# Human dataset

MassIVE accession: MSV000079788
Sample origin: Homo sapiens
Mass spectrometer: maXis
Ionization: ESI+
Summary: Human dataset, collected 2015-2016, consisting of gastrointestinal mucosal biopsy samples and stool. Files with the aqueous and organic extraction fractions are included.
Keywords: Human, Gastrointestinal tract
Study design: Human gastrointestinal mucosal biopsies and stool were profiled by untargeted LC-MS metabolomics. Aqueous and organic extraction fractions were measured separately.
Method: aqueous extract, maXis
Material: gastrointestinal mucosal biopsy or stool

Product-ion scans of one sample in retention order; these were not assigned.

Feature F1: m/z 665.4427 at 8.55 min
{665.442, 100}, {660.587, 2}, {623.019, 2}, {622.024, 21}, {585.110, 2}, {577.562, 2}, {558.035, 3}, {546.412, 2}, {542.002, 2}, {510.256, 2}, {505.359, 2}, {503.204, 2}, {501.434, 2}, {491.351, 2}, {474.214, 2}, {415.228, 2}, {393.969, 3}, {381.725, 2}, {285.193, 2}, {226.979, 2}, {214.928, 2}, {212.998, 2}, {165.162, 2}, {129.103, 3}, {129.067, 2}, {123.050, 2}, {119.051, 2}, {96.044, 1}

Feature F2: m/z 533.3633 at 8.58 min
{533.362, 100}, {531.737, 2}, {518.543, 2}, {487.986, 2}, {481.287, 2}, {469.696, 2}, {447.232, 2}, {439.238, 2}, {435.998, 2}, {420.297, 2}, {406.920, 2}, {398.998, 2}, {389.137, 2}, {387.200, 2}, {371.160, 2}, {362.099, 2}, {358.179, 2}, {354.886, 2}, {303.132, 2}, {297.095, 2}, {287.962, 3}, {283.880, 2}, {271.199, 2}, {254.970, 2}, {213.018, 2}, {200.846, 2}, {195.006, 2}, {150.948, 2}

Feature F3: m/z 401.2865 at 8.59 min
{401.287, 100}, {397.963, 3}, {395.964, 3}, {394.961, 3}, {393.973, 3}, {391.980, 3}, {375.955, 5}, {373.972, 3}, {353.956, 4}, {349.959, 3}, {340.019, 3}, {327.977, 4}, {311.945, 7}, {296.288, 4}, {295.974, 3}, {288.936, 4}, {269.939, 3}, {254.945, 4}, {229.922, 3}, {159.969, 8}, {133.971, 7}, {124.005, 3}, {118.968, 4}, {117.960, 8}, {116.973, 3}, {115.964, 12}, {100.957, 4}, {98.962, 6}

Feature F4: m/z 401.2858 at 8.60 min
{401.286, 100}, {399.217, 4}, {398.958, 6}, {397.969, 7}, {396.975, 5}, {393.980, 5}, {373.960, 8}, {331.949, 8}, {313.944, 4}, {307.979, 4}, {300.973, 4}, {298.974, 4}, {290.920, 6}, {288.942, 5}, {274.932, 4}, {254.930, 7}, {186.962, 5}, {184.977, 4}, {159.969, 6}, {137.970, 4}, {133.967, 5}, {131.975, 9}, {119.954, 6}, {117.960, 14}, {116.969, 12}, {115.963, 20}, {98.963, 6}, {97.955, 6}

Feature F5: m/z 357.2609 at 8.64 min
{357.259, 100}, {311.962, 11}, {297.177, 11}, {295.189, 17}, {290.935, 11}, {282.022, 10}, {277.113, 10}, {262.990, 11}, {260.919, 11}, {255.116, 9}, {247.936, 10}, {243.972, 10}, {238.897, 13}, {237.123, 10}, {232.105, 11}, {228.869, 9}, {223.012, 13}, {220.885, 11}, {216.984, 11}, {201.109, 9}, {198.008, 11}, {191.079, 11}, {172.948, 11}, {156.899, 9}, {148.974, 10}, {138.970, 10}, {128.981, 11}, {103.869, 13}

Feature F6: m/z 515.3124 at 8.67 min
{493.276, 10}, {459.363, 10}, {459.246, 100}, {458.800, 10}, {431.237, 10}, {424.272, 9}, {351.226, 11}, {351.151, 10}, {332.229, 9}, {329.897, 9}, {313.277, 19}, {296.916, 10}, {289.058, 9}, {279.941, 10}, {275.166, 10}, {245.049, 10}, {241.108, 9}, {240.124, 9}, {206.064, 10}, {184.070, 20}, {181.023, 10}, {180.957, 9}, {167.042, 9}, {162.943, 14}, {147.995, 9}, {146.978, 27}, {104.107, 32}, {98.975, 9}

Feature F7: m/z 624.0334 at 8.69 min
{622.029, 100}, {558.018, 3}, {541.009, 2}, {540.005, 12}, {477.989, 5}, {475.992, 3}, {455.987, 2}, {413.975, 2}, {393.971, 3}

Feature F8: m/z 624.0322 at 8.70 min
{624.029, 3}, {622.029, 100}, {558.014, 5}, {540.005, 13}, {477.989, 5}, {475.994, 3}, {455.988, 2}, {413.977, 2}, {393.969, 3}, {331.953, 2}

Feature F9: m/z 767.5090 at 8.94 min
{767.511, 100}, {764.607, 3}, {697.583, 2}, {646.287, 2}, {622.028, 3}, {612.606, 2}, {609.772, 3}, {603.855, 2}, {597.101, 2}, {572.418, 2}, {570.824, 2}, {538.269, 3}, {514.594, 2}, {461.955, 3}, {460.801, 4}, {429.131, 2}, {390.119, 3}, {389.781, 2}, {355.202, 2}, {348.185, 2}, {340.096, 2}, {313.094, 2}, {291.162, 2}, {267.889, 2}, {244.921, 2}, {221.114, 3}, {129.106, 3}, {111.041, 2}

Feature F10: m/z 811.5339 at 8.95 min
{811.533, 100}, {713.404, 6}, {707.087, 5}, {675.887, 5}, {669.863, 5}, {628.336, 5}, {622.026, 6}, {612.660, 6}, {607.734, 5}, {558.961, 5}, {557.602, 5}, {529.981, 5}, {442.241, 5}, {437.853, 5}, {416.202, 5}, {406.695, 5}, {377.870, 5}, {344.226, 5}, {319.184, 5}, {311.111, 5}, {242.154, 5}, {215.132, 8}, {195.117, 5}, {194.068, 5}, {189.087, 6}, {180.004, 6}, {169.135, 5}, {167.114, 5}

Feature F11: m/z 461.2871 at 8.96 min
{461.286, 100}, {459.327, 96}, {458.804, 25}, {458.280, 27}, {454.780, 30}, {431.145, 24}, {427.994, 23}, {426.024, 25}, {396.929, 24}, {385.952, 24}, {378.443, 24}, {374.065, 26}, {359.253, 26}, {357.200, 23}, {355.059, 25}, {333.187, 31}, {331.214, 28}, {327.901, 29}, {322.317, 24}, {301.944, 27}, {299.132, 31}, {262.080, 23}, {252.071, 23}, {195.075, 28}, {190.955, 29}, {164.005, 28}, {158.078, 26}, {136.090, 31}

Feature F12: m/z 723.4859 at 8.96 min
{723.483, 100}, {714.106, 2}, {628.805, 2}, {622.033, 4}, {613.355, 2}, {600.090, 2}, {563.624, 2}, {562.953, 2}, {542.831, 2}, {538.675, 2}, {465.229, 2}, {446.482, 2}, {443.137, 2}, {442.727, 2}, {441.150, 2}, {401.028, 2}, {396.315, 2}, {390.445, 2}, {337.989, 2}, {320.131, 2}, {281.150, 2}, {209.126, 2}, {184.068, 3}, {166.091, 2}, {129.062, 2}, {120.084, 2}, {117.959, 2}, {104.110, 2}

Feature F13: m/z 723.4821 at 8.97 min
{723.486, 100}, {720.438, 1}, {688.911, 1}, {659.064, 2}, {628.640, 1}, {603.601, 2}, {592.514, 1}, {573.223, 1}, {571.376, 2}, {551.458, 1}, {537.046, 1}, {523.568, 2}, {517.037, 1}, {508.760, 1}, {497.382, 2}, {453.758, 1}, {435.741, 1}, {366.845, 1}, {355.862, 1}, {339.223, 1}, {250.122, 1}, {186.124, 2}, {184.072, 2}, {177.118, 2}, {171.113, 1}, {143.063, 2}, {129.103, 1}, {100.124, 1}

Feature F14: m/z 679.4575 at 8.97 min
{679.457, 100}, {677.296, 1}, {670.806, 2}, {651.301, 1}, {636.138, 1}, {625.610, 1}, {622.111, 1}, {622.019, 3}, {616.208, 1}, {597.782, 1}, {593.813, 1}, {574.863, 1}, {553.736, 1}, {548.014, 1}, {543.537, 1}, {540.006, 1}, {512.245, 1}, {491.020, 1}, {486.738, 1}, {467.413, 1}, {467.258, 1}, {434.387, 1}, {403.039, 1}, {377.967, 1}, {349.267, 1}, {301.032, 1}, {242.030, 1}, {156.177, 1}

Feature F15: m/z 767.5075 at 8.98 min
{767.506, 100}, {764.379, 3}, {759.413, 4}, {751.874, 3}, {724.590, 3}, {690.876, 4}, {647.897, 4}, {634.868, 4}, {622.020, 4}, {607.803, 3}, {548.448, 4}, {542.136, 3}, {481.470, 4}, {456.841, 4}, {453.135, 3}, {446.281, 3}, {423.489, 4}, {401.044, 4}, {397.727, 4}, {393.018, 3}, {351.968, 4}, {280.890, 4}, {255.132, 3}, {240.092, 3}, {231.094, 3}, {219.015, 3}, {157.096, 5}, {143.044, 3}

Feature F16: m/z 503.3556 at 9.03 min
{503.353, 100}, {500.815, 1}, {467.856, 1}, {461.904, 1}, {459.239, 1}, {453.830, 1}, {450.812, 1}, {437.750, 1}, {419.812, 1}, {390.277, 1}, {382.850, 1}, {364.880, 1}, {344.954, 1}, {322.961, 1}, {317.679, 1}, {316.874, 1}, {312.222, 1}, {300.956, 1}, {288.926, 1}, {286.873, 1}, {274.025, 1}, {260.016, 1}, {259.166, 1}, {214.986, 1}, {206.945, 1}, {197.983, 1}, {168.917, 1}, {146.038, 1}

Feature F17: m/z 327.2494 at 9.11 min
{327.250, 100}, {282.276, 9}, {262.919, 8}, {260.909, 8}, {238.993, 9}, {223.110, 7}, {216.926, 7}, {209.930, 8}, {209.115, 8}, {208.865, 7}, {208.017, 8}, {189.049, 7}, {186.219, 8}, {177.073, 7}, {175.894, 9}, {172.043, 7}, {167.093, 8}, {165.072, 7}, {159.080, 7}, {158.930, 8}, {156.892, 7}, {147.050, 9}, {140.889, 7}, {132.002, 8}, {128.983, 8}, {124.994, 9}, {123.941, 10}, {98.975, 8}

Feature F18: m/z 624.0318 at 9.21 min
{624.032, 3}, {622.029, 100}, {558.015, 5}, {540.005, 12}, {477.988, 4}, {475.992, 3}, {455.986, 3}, {413.978, 2}, {393.970, 4}

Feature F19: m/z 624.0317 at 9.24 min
{624.033, 3}, {622.029, 100}, {558.016, 4}, {541.007, 3}, {540.006, 13}, {477.989, 5}, {475.993, 3}, {455.986, 3}, {415.971, 2}, {393.971, 3}

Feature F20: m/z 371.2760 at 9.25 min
{371.276, 100}, {313.942, 14}, {308.202, 11}, {297.987, 26}, {295.847, 11}, {293.981, 10}, {288.943, 10}, {277.008, 13}, {261.884, 12}, {249.960, 11}, {247.933, 14}, {245.073, 11}, {225.946, 11}, {204.937, 12}, {168.005, 12}, {163.152, 13}, {162.942, 11}

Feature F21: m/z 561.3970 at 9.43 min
{561.397, 100}, {515.968, 8}, {500.076, 10}, {475.012, 9}, {469.265, 8}, {462.007, 10}, {441.142, 8}, {435.953, 8}, {414.900, 9}, {403.067, 9}, {394.784, 8}, {377.855, 8}, {368.994, 8}, {363.016, 8}, {350.052, 9}, {340.856, 10}, {326.095, 10}, {323.233, 10}, {313.070, 10}, {308.219, 9}, {288.959, 8}, {278.962, 9}, {239.239, 8}, {238.028, 8}, {178.126, 10}, {161.960, 9}, {106.118, 10}, {99.993, 8}

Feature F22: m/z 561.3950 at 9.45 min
{561.391, 100}, {504.482, 14}, {466.798, 11}, {445.958, 11}, {434.923, 13}, {429.313, 13}, {394.807, 11}, {394.380, 11}, {381.886, 12}, {371.054, 15}, {351.816, 13}, {343.175, 11}, {339.975, 13}, {338.934, 11}, {337.192, 12}, {333.878, 15}, {312.039, 12}, {291.934, 12}, {268.975, 12}, {255.918, 13}, {209.962, 11}, {193.104, 12}, {184.994, 11}, {173.086, 14}, {172.949, 12}, {160.943, 12}, {151.081, 13}, {115.964, 13}

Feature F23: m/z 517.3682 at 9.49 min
{517.369, 100}, {513.823, 8}, {491.210, 9}, {457.739, 8}, {419.094, 9}, {416.462, 10}, {413.199, 8}, {404.735, 10}, {385.823, 8}, {383.306, 8}, {371.019, 9}, {353.845, 12}, {321.090, 9}, {314.847, 8}, {297.936, 9}, {255.934, 8}, {254.872, 9}, {246.878, 9}, {238.916, 8}, {232.937, 8}, {224.873, 8}, {195.081, 9}, {194.870, 10}, {187.005, 9}, {184.085, 12}, {134.996, 8}, {116.965, 10}, {115.969, 11}

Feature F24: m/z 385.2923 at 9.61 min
{385.293, 100}, {373.169, 12}, {366.715, 11}, {362.255, 10}, {355.967, 11}, {302.965, 13}, {296.200, 21}, {281.010, 17}, {280.007, 10}, {279.155, 12}, {268.910, 11}, {256.931, 13}, {244.012, 10}, {232.943, 12}, {225.997, 11}, {220.969, 11}, {215.018, 11}, {212.032, 12}, {206.856, 10}, {192.930, 10}, {188.912, 11}, {186.002, 11}, {158.922, 13}, {153.964, 10}, {152.157, 12}, {135.121, 10}, {107.069, 10}, {98.959, 11}

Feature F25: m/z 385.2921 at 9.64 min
{385.288, 100}, {377.946, 11}, {361.202, 18}, {341.264, 12}, {329.955, 12}, {324.324, 11}, {319.095, 13}, {305.858, 11}, {298.052, 13}, {289.992, 11}, {284.242, 14}, {280.950, 11}, {278.059, 18}, {272.926, 11}, {267.144, 13}, {266.867, 11}, {263.993, 11}, {258.001, 12}, {238.888, 11}, {236.914, 11}, {233.037, 12}, {231.090, 14}, {222.828, 11}, {213.117, 13}, {191.859, 11}, {175.016, 13}, {163.000, 11}, {159.118, 12}

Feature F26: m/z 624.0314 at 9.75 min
{624.032, 2}, {622.029, 100}, {558.016, 5}, {541.009, 3}, {540.007, 15}, {477.988, 6}, {475.992, 3}, {455.986, 3}, {393.970, 3}, {331.955, 3}

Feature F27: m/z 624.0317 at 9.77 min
{624.032, 3}, {622.028, 100}, {558.017, 5}, {541.008, 3}, {540.006, 14}, {477.989, 6}, {475.995, 5}, {455.987, 3}, {415.972, 2}, {413.974, 3}, {393.971, 3}, {331.954, 2}

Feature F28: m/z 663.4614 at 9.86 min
{663.464, 100}, {622.033, 54}, {602.031, 9}, {591.763, 10}, {590.888, 13}, {588.128, 11}, {574.902, 9}, {561.165, 10}, {549.828, 10}, {546.804, 14}, {539.064, 9}, {490.064, 9}, {489.007, 11}, {479.002, 13}, {445.848, 14}, {445.075, 13}, {431.009, 10}, {418.166, 11}, {409.031, 10}, {403.355, 10}, {319.814, 11}, {285.284, 10}, {283.260, 11}, {264.046, 12}, {205.157, 10}, {184.071, 40}, {98.982, 11}, {91.053, 10}

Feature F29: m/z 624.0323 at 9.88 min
{624.033, 3}, {622.029, 100}, {558.017, 6}, {541.007, 2}, {540.005, 14}, {477.988, 5}, {475.995, 3}, {455.986, 4}, {413.976, 2}, {393.972, 4}, {331.954, 2}

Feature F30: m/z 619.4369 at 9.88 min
{619.436, 19}, {558.014, 37}, {541.010, 14}, {540.004, 100}, {478.988, 7}, {477.988, 48}, {475.992, 26}, {455.988, 17}, {415.974, 16}, {414.970, 5}, {413.976, 16}, {393.970, 26}, {373.963, 7}, {353.955, 10}, {352.939, 5}, {351.960, 10}, {334.931, 5}, {333.949, 7}, {331.952, 18}, {329.957, 6}, {291.940, 7}, {290.926, 5}, {289.944, 7}, {269.937, 7}, {248.980, 5}, {245.931, 5}, {184.070, 5}, {125.991, 7}

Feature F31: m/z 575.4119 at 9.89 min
{575.410, 100}, {565.251, 9}, {512.191, 9}, {503.058, 9}, {484.774, 9}, {477.514, 10}, {472.898, 9}, {462.024, 8}, {437.783, 10}, {427.513, 10}, {425.158, 9}, {406.038, 9}, {400.407, 9}, {392.868, 8}, {367.352, 9}, {344.046, 9}, {314.905, 8}, {309.937, 10}, {295.187, 9}, {289.071, 8}, {240.917, 10}, {239.239, 8}, {224.960, 8}, {220.883, 8}, {194.975, 8}, {183.980, 9}, {136.955, 9}, {60.960, 8}

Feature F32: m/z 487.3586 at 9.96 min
{487.360, 100}, {445.255, 8}, {445.193, 7}, {413.017, 8}, {384.944, 7}, {383.163, 7}, {361.997, 9}, {356.232, 7}, {343.201, 9}, {339.179, 10}, {332.204, 7}, {331.230, 8}, {318.975, 7}, {311.305, 8}, {302.879, 7}, {293.044, 7}, {274.140, 9}, {271.258, 8}, {236.927, 8}, {232.870, 7}, {220.886, 8}, {206.974, 8}, {204.917, 7}, {200.985, 7}, {200.934, 8}, {200.894, 6}, {186.970, 6}, {158.927, 6}

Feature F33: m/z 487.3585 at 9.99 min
{487.357, 100}, {470.296, 6}, {467.697, 5}, {465.972, 5}, {457.207, 5}, {446.266, 6}, {419.249, 5}, {418.495, 5}, {415.776, 5}, {386.993, 6}, {380.218, 6}, {377.812, 9}, {374.069, 5}, {363.961, 5}, {337.386, 5}, {330.233, 5}, {316.938, 5}, {293.879, 6}, {284.179, 5}, {252.972, 5}, {236.875, 5}, {229.969, 5}, {202.914, 5}, {201.205, 6}, {200.943, 6}, {186.972, 5}, {144.024, 5}, {98.973, 5}

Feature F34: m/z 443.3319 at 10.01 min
{443.328, 100}, {390.764, 9}, {360.204, 9}, {356.753, 9}, {356.221, 9}, {350.015, 9}, {341.236, 9}, {303.829, 8}, {298.978, 10}, {293.777, 9}, {292.999, 9}, {274.981, 14}, {274.005, 8}, {267.860, 10}, {255.864, 9}, {249.896, 8}, {248.965, 10}, {242.963, 9}, {237.046, 9}, {231.848, 8}, {223.952, 11}, {195.037, 9}, {193.996, 9}, {172.944, 10}, {163.015, 9}, {144.986, 10}, {140.912, 9}, {127.961, 8}

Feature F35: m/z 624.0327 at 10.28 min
{624.034, 3}, {622.029, 100}, {558.015, 4}, {540.005, 13}, {477.990, 5}, {475.995, 3}, {455.987, 3}, {393.971, 4}, {331.953, 2}

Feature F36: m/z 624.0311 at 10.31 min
{624.034, 2}, {622.029, 100}, {558.016, 4}, {540.006, 11}, {477.989, 4}, {475.991, 3}, {455.986, 2}, {415.972, 2}, {413.975, 2}, {393.970, 3}, {331.953, 2}

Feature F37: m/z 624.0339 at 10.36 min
{624.032, 3}, {622.028, 100}, {558.014, 4}, {540.005, 15}, {477.988, 6}, {475.991, 3}, {455.988, 3}, {415.975, 3}, {413.977, 3}, {393.968, 3}, {351.961, 2}

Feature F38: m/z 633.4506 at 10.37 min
{633.458, 100}, {622.035, 14}, {588.804, 9}, {572.666, 11}, {570.278, 10}, {548.327, 11}, {547.130, 8}, {539.818, 8}, {535.425, 9}, {530.055, 10}, {518.716, 10}, {494.072, 8}, {482.979, 8}, {479.099, 8}, {477.999, 10}, {472.184, 11}, {460.746, 11}, {418.903, 12}, {412.132, 9}, {409.998, 10}, {363.085, 11}, {344.076, 9}, {338.938, 10}, {266.916, 9}, {258.110, 10}, {233.037, 8}, {174.993, 8}, {160.931, 9}

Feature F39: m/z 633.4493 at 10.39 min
{633.452, 100}, {631.413, 9}, {611.932, 9}, {555.823, 9}, {530.994, 13}, {528.205, 10}, {503.513, 10}, {488.853, 10}, {450.470, 12}, {445.836, 10}, {442.133, 11}, {441.183, 9}, {421.158, 10}, {413.086, 10}, {397.438, 10}, {396.942, 9}, {371.852, 10}, {358.846, 10}, {357.780, 10}, {346.101, 10}, {341.081, 11}, {286.930, 12}, {279.937, 11}, {252.080, 9}, {226.152, 10}, {214.124, 10}, {184.071, 17}, {110.070, 10}

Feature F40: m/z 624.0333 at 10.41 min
{624.032, 4}, {622.029, 100}, {558.017, 4}, {540.006, 13}, {477.988, 5}, {475.992, 4}, {455.987, 3}, {415.971, 2}, {393.970, 3}

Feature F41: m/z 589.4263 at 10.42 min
{589.423, 100}, {581.218, 8}, {578.539, 8}, {488.844, 8}, {458.830, 10}, {437.109, 9}, {429.181, 8}, {392.411, 10}, {381.978, 8}, {366.864, 8}, {346.887, 8}, {337.214, 8}, {324.243, 7}, {323.208, 8}, {311.171, 8}, {286.910, 8}, {282.882, 7}, {266.958, 7}, {266.932, 8}, {244.921, 7}, {244.134, 8}, {232.151, 8}, {228.951, 8}, {222.789, 8}, {178.892, 9}, {178.129, 9}, {177.089, 10}, {151.142, 8}

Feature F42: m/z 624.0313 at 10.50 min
{624.031, 3}, {622.028, 100}, {558.014, 4}, {541.008, 2}, {540.003, 11}, {477.987, 5}, {475.993, 4}, {455.985, 3}, {415.971, 2}, {393.969, 3}, {331.953, 2}

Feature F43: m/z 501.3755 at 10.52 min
{501.372, 100}, {471.246, 14}, {467.146, 9}, {447.207, 9}, {442.761, 10}, {426.205, 12}, {418.141, 10}, {399.829, 10}, {382.914, 16}, {357.347, 12}, {352.069, 10}, {342.213, 9}, {334.023, 12}, {332.244, 10}, {323.054, 14}, {307.821, 13}, {296.909, 11}, {286.832, 10}, {281.838, 12}, {265.205, 10}, {262.029, 13}, {246.940, 11}, {206.890, 10}, {196.089, 13}, {190.964, 10}, {175.148, 10}, {143.004, 9}, {114.968, 10}

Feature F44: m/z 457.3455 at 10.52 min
{457.347, 100}, {411.300, 9}, {388.248, 10}, {354.868, 10}, {344.862, 10}, {306.971, 9}, {306.293, 10}, {304.856, 9}, {302.896, 9}, {295.188, 10}, {294.340, 9}, {285.865, 19}, {281.094, 9}, {266.926, 10}, {263.025, 9}, {260.874, 11}, {252.934, 9}, {247.062, 11}, {239.901, 9}, {232.964, 10}, {212.940, 9}, {205.910, 12}, {203.992, 9}, {194.934, 9}, {179.945, 9}, {163.038, 14}, {158.930, 12}, {111.114, 10}

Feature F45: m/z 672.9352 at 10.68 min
{672.934, 100}, {670.456, 14}, {662.026, 12}, {620.831, 11}, {610.048, 12}, {608.294, 11}, {603.983, 14}, {602.028, 13}, {598.074, 11}, {558.961, 11}, {549.954, 11}, {536.258, 11}, {535.171, 10}, {518.063, 10}, {480.292, 13}, {472.348, 10}, {469.243, 11}, {445.033, 11}, {428.831, 11}, {414.288, 12}, {413.859, 12}, {410.332, 12}, {405.713, 10}, {369.912, 12}, {353.206, 10}, {306.875, 12}, {290.091, 12}, {133.087, 12}

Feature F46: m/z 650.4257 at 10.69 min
{648.897, 57}, {648.426, 57}, {647.433, 57}, {628.202, 47}, {622.022, 50}, {585.222, 50}, {553.086, 51}, {546.204, 49}, {536.129, 54}, {533.782, 49}, {527.999, 55}, {507.235, 49}, {496.663, 47}, {465.444, 50}, {444.874, 52}, {434.147, 58}, {430.729, 47}, {423.874, 50}, {400.407, 47}, {350.890, 59}, {309.096, 53}, {281.869, 55}, {249.144, 51}, {242.947, 54}, {184.076, 100}, {177.113, 48}, {155.104, 46}, {149.072, 47}

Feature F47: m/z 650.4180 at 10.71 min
{650.421, 100}, {648.428, 13}, {647.434, 10}, {647.401, 10}, {622.028, 13}, {514.184, 10}, {497.937, 14}, {491.823, 12}, {481.177, 10}, {469.804, 10}, {463.274, 12}, {419.453, 10}, {418.084, 18}, {395.452, 14}, {381.877, 11}, {375.082, 12}, {366.908, 14}, {365.196, 10}, {362.099, 12}, {358.017, 10}, {339.128, 10}, {268.094, 10}, {232.129, 11}, {184.070, 11}, {177.117, 13}, {145.020, 12}, {133.919, 10}, {133.084, 12}

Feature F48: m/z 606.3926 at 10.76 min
{606.389, 100}, {604.535, 10}, {603.860, 9}, {603.424, 16}, {603.386, 13}, {591.313, 10}, {568.411, 9}, {523.272, 12}, {516.927, 8}, {507.186, 9}, {505.435, 11}, {498.972, 10}, {497.773, 10}, {482.253, 9}, {464.970, 10}, {450.288, 8}, {448.221, 8}, {430.369, 8}, {415.650, 9}, {403.991, 8}, {392.836, 10}, {368.127, 10}, {305.872, 9}, {288.114, 9}, {240.114, 9}, {177.109, 9}, {135.006, 9}, {133.100, 9}

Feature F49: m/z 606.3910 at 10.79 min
{606.394, 100}, {603.958, 8}, {603.039, 8}, {576.559, 7}, {564.352, 8}, {526.907, 8}, {477.300, 9}, {474.314, 9}, {461.690, 9}, {441.162, 8}, {430.365, 9}, {430.043, 8}, {424.776, 10}, {411.039, 7}, {403.023, 8}, {387.831, 8}, {386.918, 8}, {385.381, 8}, {372.673, 7}, {367.783, 8}, {341.018, 7}, {331.004, 8}, {252.007, 9}, {224.918, 7}, {209.049, 7}, {197.040, 9}, {190.049, 8}, {146.095, 8}

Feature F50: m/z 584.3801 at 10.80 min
{584.384, 100}, {582.860, 19}, {558.023, 44}, {535.585, 19}, {526.642, 20}, {513.286, 24}, {475.788, 19}, {474.171, 18}, {470.555, 18}, {462.936, 23}, {459.137, 23}, {452.724, 19}, {443.678, 24}, {433.836, 23}, {423.088, 20}, {415.293, 19}, {409.812, 24}, {401.941, 20}, {397.367, 23}, {397.156, 37}, {373.111, 21}, {371.974, 18}, {353.793, 20}, {347.992, 20}, {338.978, 19}, {258.980, 20}, {233.066, 20}, {232.940, 18}

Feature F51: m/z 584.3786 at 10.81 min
{584.377, 100}, {582.375, 23}, {558.015, 12}, {523.222, 15}, {518.593, 9}, {510.544, 9}, {495.985, 10}, {480.022, 9}, {459.465, 10}, {455.998, 16}, {448.295, 12}, {444.727, 9}, {444.169, 9}, {422.826, 11}, {411.324, 10}, {411.126, 10}, {406.848, 9}, {393.971, 15}, {350.015, 10}, {335.845, 12}, {300.911, 10}, {271.114, 11}, {224.891, 9}, {207.951, 11}, {144.072, 10}, {134.038, 9}, {121.097, 9}, {109.104, 9}
